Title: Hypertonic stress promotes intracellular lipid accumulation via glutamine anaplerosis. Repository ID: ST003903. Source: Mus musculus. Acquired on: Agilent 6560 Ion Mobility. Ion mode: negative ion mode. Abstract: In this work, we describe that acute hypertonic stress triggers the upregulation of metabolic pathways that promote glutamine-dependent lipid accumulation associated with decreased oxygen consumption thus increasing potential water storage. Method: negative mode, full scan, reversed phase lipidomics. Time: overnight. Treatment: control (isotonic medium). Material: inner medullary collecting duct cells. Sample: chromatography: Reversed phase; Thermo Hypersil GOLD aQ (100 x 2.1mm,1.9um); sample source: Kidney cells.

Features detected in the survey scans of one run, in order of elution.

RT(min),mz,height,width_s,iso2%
9.55,477.020,1.2e4,331,-
9.55,553.482,1.1e4,12,-
9.55,581.026,1.1e4,163,-
9.55,489.272,1.1e4,13,-
9.55,647.034,1.1e4,114,-
9.55,846.586,1.1e4,16,-
9.55,457.017,1.1e4,331,-
9.55,613.029,1.1e4,323,-
9.55,543.027,1.1e4,331,-
9.55,605.030,1.1e4,354,-
9.55,373.186,1.0e4,21,-
9.55,715.040,1.0e4,329,-
9.55,811.048,1.0e4,242,-
9.55,329.160,1.0e4,21,-
9.55,669.035,1.0e4,326,-
9.55,735.042,1.0e4,321,-
9.55,631.030,1.0e4,293,-
9.55,759.042,1.0e4,322,-
9.55,345.155,1.0e4,9,-
9.55,553.025,1.0e4,157,-
9.55,387.202,9.9e3,15,-
9.55,799.048,9.9e3,120,-
9.55,397.207,9.8e3,7,-
9.55,505.264,9.7e3,9,-
9.55,809.047,9.7e3,284,-
9.55,823.048,9.6e3,243,-
9.55,791.045,9.5e3,192,-
9.55,861.052,9.4e3,240,-
9.55,891.054,9.4e3,242,-
9.55,357.190,9.2e3,12,-
9.55,849.052,8.9e3,325,-
9.55,813.048,8.9e3,198,-
9.55,841.050,8.8e3,324,-
9.55,299.150,8.8e3,25,-
9.55,917.539,8.7e3,5,-
9.55,893.055,8.6e3,317,-
9.55,565.518,8.4e3,26,-
9.55,447.222,8.4e3,8,-
9.55,873.052,8.3e3,321,-
9.55,877.054,8.1e3,261,-
9.55,919.056,8.1e3,200,-
9.55,287.117,8.0e3,10,-
9.55,993.063,8.0e3,323,-
9.55,989.063,7.9e3,153,-
9.56,1270.761,1.8e4,6,-
9.56,1253.769,1.6e4,6,-
9.56,459.228,1.3e4,10,-
9.56,551.026,1.2e4,352,-
9.56,495.020,1.2e4,330,-
9.56,577.027,1.1e4,331,-
9.56,525.024,1.1e4,321,-
9.56,517.020,1.1e4,325,-
9.56,677.034,1.1e4,321,-
9.56,593.030,1.1e4,351,-
9.56,691.036,1.1e4,329,-
9.56,403.196,1.1e4,13,-
9.56,415.232,1.0e4,13,-
9.56,645.031,1.0e4,309,-
9.56,787.045,1.0e4,266,-
9.56,751.043,1.0e4,318,-
9.56,667.036,1.0e4,240,-
9.56,111.045,1.0e4,15,-
9.56,769.044,1.0e4,322,-
9.56,185.082,9.9e3,18,-
9.56,773.043,9.9e3,239,-
9.56,733.041,9.8e3,322,-
9.56,713.039,9.7e3,242,-
9.56,793.046,9.6e3,326,-
9.56,761.044,9.5e3,326,-
9.56,781.046,9.4e3,245,-
9.56,851.051,9.3e3,239,-
9.56,523.472,8.9e3,27,-
9.56,295.007,8.6e3,9,-
9.56,897.055,8.5e3,247,-
9.56,231.087,8.5e3,11,-
9.56,887.054,8.3e3,321,-
9.56,917.057,8.3e3,321,-
9.56,915.056,8.2e3,239,-
9.56,875.053,8.2e3,327,-
9.56,955.060,8.2e3,259,-
9.56,923.057,8.1e3,322,-
9.56,129.976,8.1e3,4,-
9.56,943.059,8.0e3,241,-
9.56,250.995,7.9e3,7,-
9.56,961.061,7.8e3,241,-
9.56,429.210,7.8e3,8,-
9.56,941.059,7.7e3,96,-
9.56,945.059,7.7e3,244,-
9.58,547.025,1.3e4,154,-
9.58,453.015,1.2e4,331,-
9.58,625.033,1.1e4,324,-
9.58,639.034,1.1e4,258,-
9.58,637.032,1.1e4,250,-
9.58,685.038,1.1e4,312,-
9.58,687.037,1.0e4,319,-
9.58,633.032,1.0e4,241,-
9.58,749.043,1.0e4,314,-
9.58,653.035,1.0e4,272,-
9.58,779.045,9.9e3,312,-
9.58,819.048,9.7e3,253,-
9.58,681.036,9.7e3,230,-
9.58,699.038,9.6e3,321,-
9.58,635.033,9.5e3,181,-
9.58,305.006,9.5e3,8,-
9.58,815.048,9.3e3,319,-
9.58,317.160,9.2e3,42,-
9.58,827.049,9.0e3,245,-
9.58,825.049,8.8e3,318,-
9.58,947.059,8.5e3,241,-
9.58,865.053,8.4e3,325,-
9.58,911.056,8.4e3,326,-
9.58,445.243,8.3e3,9,-
9.58,885.054,8.2e3,320,-
9.58,921.056,7.9e3,324,-
9.58,199.000,7.8e3,94,-
9.60,537.022,1.3e4,326,-
9.60,597.028,1.2e4,154,-
9.60,569.026,1.1e4,322,-
9.60,565.026,1.1e4,315,-
9.60,661.034,1.1e4,287,-
9.60,741.040,1.1e4,322,-
9.60,659.034,1.1e4,323,-
9.60,831.051,1.0e4,320,-
9.60,727.039,1.0e4,320,-
9.60,707.039,1.0e4,242,-
9.60,723.040,1.0e4,325,-
9.60,801.047,1.0e4,324,-
9.60,719.040,1.0e4,323,-
9.60,731.041,9.6e3,325,-
9.60,869.052,9.1e3,260,-
9.60,817.049,9.0e3,206,-
9.60,913.057,8.8e3,241,-
9.60,857.051,8.8e3,321,-
9.60,867.053,8.6e3,322,-
9.60,899.056,8.5e3,164,-
9.60,963.061,8.4e3,239,-
9.60,889.054,8.3e3,327,-
9.60,1001.064,7.9e3,223,-
9.60,1011.065,7.7e3,244,-
9.61,481.018,1.3e4,319,-
9.61,483.018,1.3e4,151,-
9.61,173.045,1.1e4,17,-
9.61,485.018,1.1e4,217,-
9.61,509.022,1.1e4,320,-
9.61,589.030,1.1e4,266,-
9.61,673.036,1.1e4,195,-
9.61,279.001,8.8e3,17,-
9.61,933.058,8.1e3,188,-
9.63,317.004,1.2e4,150,-
9.63,285.000,1.2e4,12,-
9.63,683.037,1.2e4,325,-
9.63,663.033,1.1e4,223,-
9.63,459.018,1.0e4,147,-
9.63,311.006,1.0e4,53,-
9.63,803.047,9.6e3,323,-
9.63,837.050,9.4e3,317,-
9.63,859.052,8.5e3,243,-
9.65,619.030,1.2e4,158,-
9.65,599.027,1.1e4,151,-
9.65,230.988,1.1e4,66,-
9.65,321.006,1.1e4,9,-
9.65,327.005,1.0e4,32,-
9.65,283.005,1.0e4,37,-
9.65,262.994,9.4e3,9,-
9.65,305.021,9.3e3,6,-
9.65,170.988,9.1e3,150,-
9.65,805.046,9.0e3,324,-
9.66,427.015,1.2e4,93,-
9.66,451.017,1.2e4,321,-
9.66,615.031,1.1e4,268,-
9.66,729.041,1.1e4,276,-
9.66,411.016,1.0e4,26,-
9.66,304.997,1.0e4,6,-
9.66,222.998,7.9e3,16,-
9.68,267.001,1.1e4,26,-
9.68,829.050,9.3e3,289,-
9.68,211.000,8.7e3,90,-
9.70,503.019,1.1e4,132,-
9.71,377.011,1.1e4,216,-
9.73,791.486,2.4e4,16,-
9.73,333.008,1.1e4,6,-
9.73,285.002,1.0e4,12,-
9.73,239.059,9.9e3,7,-
9.73,218.988,9.3e3,89,-
9.75,369.002,1.2e4,8,-
9.75,273.010,1.1e4,21,-
9.75,427.018,1.1e4,25,-
9.75,337.009,1.0e4,14,-
9.75,808.535,8.7e3,18,-
9.76,345.008,1.1e4,24,-
9.76,273.015,1.0e4,8,-
9.76,245.002,9.3e3,15,-
9.76,266.999,9.1e3,9,-
9.78,233.004,9.2e3,88,-
9.80,276.998,1.2e4,28,-
9.81,515.021,1.3e4,186,-
9.81,230.988,1.0e4,14,-
9.83,209.003,1.2e4,355,-
9.83,754.503,1.1e4,8,-
9.83,244.985,9.9e3,13,-
